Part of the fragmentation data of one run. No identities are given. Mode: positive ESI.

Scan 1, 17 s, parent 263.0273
{"peak_mz": [80.9488, 82.9456, 98.9766, 135.0027, 148.0332, 150.9764, 160.0329, 164.9329, 203.0558, 205.0693, 206.0759], "rel": [45, 26, 7, 43, 5, 4, 6, 5, 7, 100, 7]}

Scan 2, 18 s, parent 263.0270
{"peak_mz": [80.9489, 82.9453, 164.9327, 203.0537, 205.0686, 206.0738], "rel": [66, 16, 7, 5, 100, 5]}

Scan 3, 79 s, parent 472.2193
{"peak_mz": [175.0338, 195.0132, 231.0942, 251.0569, 251.0923, 252.0950, 472.2183], "rel": [4, 4, 4, 10, 100, 21, 6]}

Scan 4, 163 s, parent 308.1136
{"peak_mz": [51.9710, 130.0663, 131.0673, 132.0788, 144.0773, 158.0606, 160.0762, 170.0950, 172.0762, 184.0744, 196.0780, 244.0994, 262.1070, 308.1132], "rel": [5, 100, 13, 9, 7, 12, 13, 5, 7, 7, 6, 28, 6, 7]}

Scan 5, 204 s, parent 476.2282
{"peak_mz": [136.0747, 145.0267, 177.0549, 189.1233, 221.0805, 222.0836, 417.1510], "rel": [4, 5, 13, 6, 100, 15, 5]}

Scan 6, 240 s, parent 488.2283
{"peak_mz": [110.0732, 120.0819, 175.0775, 192.0837, 278.0957, 307.1006, 321.1000, 335.1277, 339.1320, 396.1192, 399.1431, 400.1433, 411.1442, 412.1476, 429.1519, 430.1611, 488.2348], "rel": [5, 7, 6, 4, 4, 5, 5, 4, 7, 6, 26, 6, 100, 28, 19, 7, 6]}

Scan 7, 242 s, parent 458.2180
{"peak_mz": [229.1550, 245.1026, 277.0855, 277.1234, 290.0954, 305.1146, 309.1145, 366.1131, 369.1356, 370.1380, 381.1335, 382.1369, 399.1438, 400.1502, 401.1536, 458.2195], "rel": [11, 5, 9, 4, 4, 4, 11, 7, 33, 6, 100, 31, 32, 9, 6, 5]}

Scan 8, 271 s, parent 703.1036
{"peak_mz": [175.0418, 177.0549, 185.1264, 207.0656, 208.0714, 226.1542, 351.1067, 369.1182, 429.2338, 430.2399, 438.3106, 535.3620], "rel": [10, 32, 5, 100, 8, 9, 12, 13, 15, 4, 7, 5]}

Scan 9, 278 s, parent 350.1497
{"peak_mz": [130.0656, 131.0673, 176.0707, 204.0673, 221.0974], "rel": [100, 9, 49, 13, 6]}

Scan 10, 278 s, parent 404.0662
{"peak_mz": [119.0492, 147.0463, 157.0394, 175.0394, 176.0449, 179.0685, 207.0654, 208.0697], "rel": [10, 24, 6, 58, 9, 5, 100, 14]}

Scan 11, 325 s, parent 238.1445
{"peak_mz": [109.0671, 119.0850, 136.1107, 148.0767, 178.1229, 179.1247, 238.1446], "rel": [6, 5, 31, 26, 100, 5, 7]}

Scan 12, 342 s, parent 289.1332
{"peak_mz": [98.9759, 142.0648, 172.0756, 173.0777], "rel": [5, 13, 100, 16]}

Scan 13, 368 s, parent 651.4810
{"peak_mz": [337.2350, 338.2393, 338.2636, 339.2506, 340.2539], "rel": [79, 14, 11, 100, 15]}

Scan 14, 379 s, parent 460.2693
{"peak_mz": [107.0867, 111.0427, 119.0848, 120.0897, 129.0541, 133.0651, 135.0809, 136.0829, 147.0649, 281.1373, 415.2058], "rel": [17, 4, 100, 10, 8, 4, 71, 5, 4, 6, 7]}

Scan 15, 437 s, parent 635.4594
{"peak_mz": [337.2061, 338.2110, 355.2159, 356.2182, 373.2277, 635.4536], "rel": [37, 7, 100, 24, 8, 10]}

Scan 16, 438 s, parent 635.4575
{"peak_mz": [261.1007, 337.2043, 338.2096, 355.2154, 356.2192, 373.2255, 635.4604], "rel": [5, 35, 8, 100, 22, 11, 6]}

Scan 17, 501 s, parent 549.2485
{"peak_mz": [461.2011, 493.2619, 494.2649, 521.2526, 522.2595, 549.2498], "rel": [5, 5, 5, 31, 13, 100]}

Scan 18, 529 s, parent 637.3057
{"peak_mz": [147.1182, 337.0224, 393.0845, 394.0898, 470.1223, 525.1838, 526.1818, 581.2426, 582.2446, 583.2534, 637.3065], "rel": [10, 34, 33, 7, 5, 30, 11, 100, 40, 5, 35]}

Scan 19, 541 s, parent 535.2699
{"peak_mz": [184.8925, 435.2497, 506.2311, 507.2791, 508.2861, 535.2717], "rel": [3, 3, 3, 13, 4, 100]}

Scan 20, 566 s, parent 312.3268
{"peak_mz": [88.0760, 312.3269], "rel": [13, 100]}

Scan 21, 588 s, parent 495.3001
{"peak_mz": [494.5671, 495.1967, 495.3004, 495.5708], "rel": [100, 2, 80, 37]}

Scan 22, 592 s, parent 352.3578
{"peak_mz": [83.0747, 100.0760, 310.3399, 352.3578], "rel": [8, 19, 5, 100]}

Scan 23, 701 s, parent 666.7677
{"peak_mz": [117.0923, 135.0039, 651.4209, 651.7676, 652.1168, 666.7700], "rel": [8, 7, 10, 10, 6, 100]}

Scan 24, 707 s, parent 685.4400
{"peak_mz": [684.4455, 685.4363], "rel": [3, 100]}

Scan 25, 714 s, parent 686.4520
{"peak_mz": [135.0008, 158.9658, 417.2435, 423.7686, 475.2943, 481.3161, 670.7724, 671.1136, 671.4474, 683.4347, 686.4519], "rel": [4, 6, 3, 4, 5, 4, 5, 9, 4, 6, 100]}

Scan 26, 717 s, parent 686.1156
{"peak_mz": [135.0040, 452.2895, 475.2892, 559.5215, 670.7784, 671.4337, 683.4332, 686.1167], "rel": [7, 7, 6, 6, 10, 6, 12, 100]}

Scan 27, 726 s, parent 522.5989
{"peak_mz": [134.9968, 520.5850, 522.5994], "rel": [5, 5, 100]}

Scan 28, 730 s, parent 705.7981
{"peak_mz": [135.0037, 176.0692, 423.2644, 475.2946, 690.1412, 690.4571, 690.7939, 705.8022], "rel": [9, 5, 5, 5, 11, 5, 12, 100]}

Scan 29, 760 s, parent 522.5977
{"peak_mz": [135.0026, 522.5995], "rel": [9, 100]}

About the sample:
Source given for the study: food fermentation metagenome
Instrument: maXis
Preparation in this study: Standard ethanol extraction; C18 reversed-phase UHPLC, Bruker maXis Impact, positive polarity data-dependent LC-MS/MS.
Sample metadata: method: maXis Impact, C18 RP-UHPLC, positive mode LC-MS/MS; material: Sauerkraut_canned_low_sodium; food description: sauerkraut with pickled persian cucumbers, kraut; dose: 10 uL injection; extract: ethanol
Data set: GFOP - Food - Plate4 fermented
Accession: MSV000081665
